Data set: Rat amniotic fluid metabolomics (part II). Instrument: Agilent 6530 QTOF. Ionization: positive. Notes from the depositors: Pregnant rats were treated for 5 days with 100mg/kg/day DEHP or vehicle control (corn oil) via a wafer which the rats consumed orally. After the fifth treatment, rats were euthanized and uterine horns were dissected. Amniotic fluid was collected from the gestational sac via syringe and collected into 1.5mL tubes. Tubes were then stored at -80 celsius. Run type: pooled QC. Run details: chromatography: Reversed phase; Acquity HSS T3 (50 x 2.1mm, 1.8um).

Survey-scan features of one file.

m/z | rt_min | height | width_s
264.629 | 3.70 | 1.7e4 | 6
317.694 | 3.70 | 5.2e3 | 4
139.072 | 3.71 | 7.6e3 | 5
139.074 | 3.72 | 6.4e3 | 7
215.096 | 3.75 | 1.0e4 | 5
219.056 | 3.76 | 1.6e4 | 6
59.050 | 3.76 | 9.0e3 | 6
107.542 | 3.77 | 4.9e3 | 5
343.714 | 3.80 | 5.1e3 | 6
242.102 | 3.85 | 1.0e4 | 5
219.089 | 3.87 | 6.1e3 | 4
219.055 | 3.88 | 8.5e3 | 7
352.179 | 3.88 | 5.4e3 | 4
185.128 | 3.90 | 2.4e4 | 6
276.137 | 3.90 | 4.1e3 | 5
255.146 | 4.04 | 1.1e4 | 4
175.118 | 4.04 | 4.5e3 | 5
288.205 | 4.05 | 4.8e3 | 4
233.625 | 4.05 | 4.0e3 | 4
244.155 | 4.05 | 4.5e3 | 6
181.083 | 4.06 | 4.4e3 | 4
285.101 | 4.08 | 4.2e3 | 6
269.126 | 4.09 | 2.1e4 | 7
188.071 | 4.10 | 3.9e3 | 7
205.082 | 4.11 | 1.1e4 | 7
195.114 | 4.13 | 7.8e3 | 6
314.165 | 4.17 | 4.7e3 | 6
627.321 | 4.18 | 7.9e3 | 6
365.691 | 4.20 | 1.0e4 | 7
320.854 | 4.21 | 3.0e4 | 4
253.143 | 4.21 | 1.7e4 | 4
480.777 | 4.21 | 6.8e3 | 4
360.507 | 4.23 | 4.7e3 | 5
136.072 | 4.25 | 1.1e4 | 6
114.091 | 4.25 | 9.7e3 | 5
258.803 | 4.25 | 9.0e3 | 4
259.134 | 4.27 | 3.9e3 | 5
211.056 | 4.28 | 5.8e3 | 4
261.145 | 4.29 | 1.5e4 | 9
210.044 | 4.30 | 2.2e4 | 9
251.071 | 4.30 | 9.1e3 | 9
175.034 | 4.30 | 8.2e3 | 8
215.023 | 4.30 | 7.9e3 | 10
135.102 | 4.32 | 2.6e4 | 5
73.066 | 4.33 | 8.7e3 | 5
89.060 | 4.33 | 6.0e3 | 5
219.054 | 4.33 | 5.9e3 | 6
147.058 | 4.36 | 1.3e4 | 5
181.072 | 4.41 | 2.1e4 | 5
203.054 | 4.41 | 1.6e4 | 6
225.104 | 4.41 | 4.7e3 | 4
416.863 | 4.43 | 1.1e4 | 5
249.158 | 4.46 | 1.7e4 | 4
231.170 | 4.46 | 1.1e4 | 6
227.175 | 4.46 | 6.0e3 | 4
205.793 | 4.64 | 5.8e3 | 4
742.289 | 4.65 | 4.6e3 | 5
352.696 | 4.67 | 4.7e3 | 5
922.010 | 4.69 | 2.3e4 | 3
210.044 | 4.70 | 2.4e4 | 8
251.071 | 4.70 | 9.8e3 | 8
175.034 | 4.70 | 9.1e3 | 6
215.022 | 4.70 | 8.8e3 | 9
226.017 | 4.70 | 4.2e3 | 8
275.110 | 4.71 | 4.7e3 | 5
105.034 | 4.77 | 1.9e4 | 7
155.014 | 4.77 | 7.1e3 | 7
345.850 | 4.78 | 8.6e3 | 4
269.143 | 4.78 | 8.1e3 | 4
325.685 | 4.78 | 6.1e3 | 4
273.383 | 4.78 | 5.9e3 | 4
537.773 | 4.79 | 2.0e4 | 5
548.765 | 4.79 | 6.9e3 | 5
545.755 | 4.79 | 5.9e3 | 4
403.205 | 4.79 | 4.4e3 | 4
167.030 | 4.81 | 2.0e4 | 8
189.016 | 4.82 | 2.7e4 | 10
204.982 | 4.82 | 6.4e3 | 10
114.503 | 4.83 | 1.8e4 | 9
261.131 | 4.83 | 1.3e4 | 6
246.008 | 4.83 | 9.2e3 | 10
123.508 | 4.83 | 7.6e3 | 9
93.990 | 4.83 | 5.4e3 | 10
135.017 | 4.83 | 3.9e3 | 9
232.151 | 4.84 | 4.9e3 | 4
183.099 | 4.86 | 6.5e3 | 10
284.140 | 4.90 | 2.1e4 | 4
412.740 | 4.90 | 7.2e3 | 4
275.497 | 4.91 | 2.7e4 | 4
228.064 | 4.91 | 1.9e4 | 5
286.852 | 4.94 | 6.2e3 | 4
292.148 | 4.95 | 2.1e4 | 4
339.201 | 4.95 | 1.1e4 | 4
265.798 | 4.96 | 7.4e3 | 5
402.727 | 4.98 | 7.4e3 | 5
378.212 | 4.98 | 4.3e3 | 4
172.977 | 4.99 | 1.2e4 | 97
277.134 | 5.01 | 4.4e3 | 5
182.985 | 5.02 | 4.4e3 | 33
295.130 | 5.03 | 1.0e4 | 9
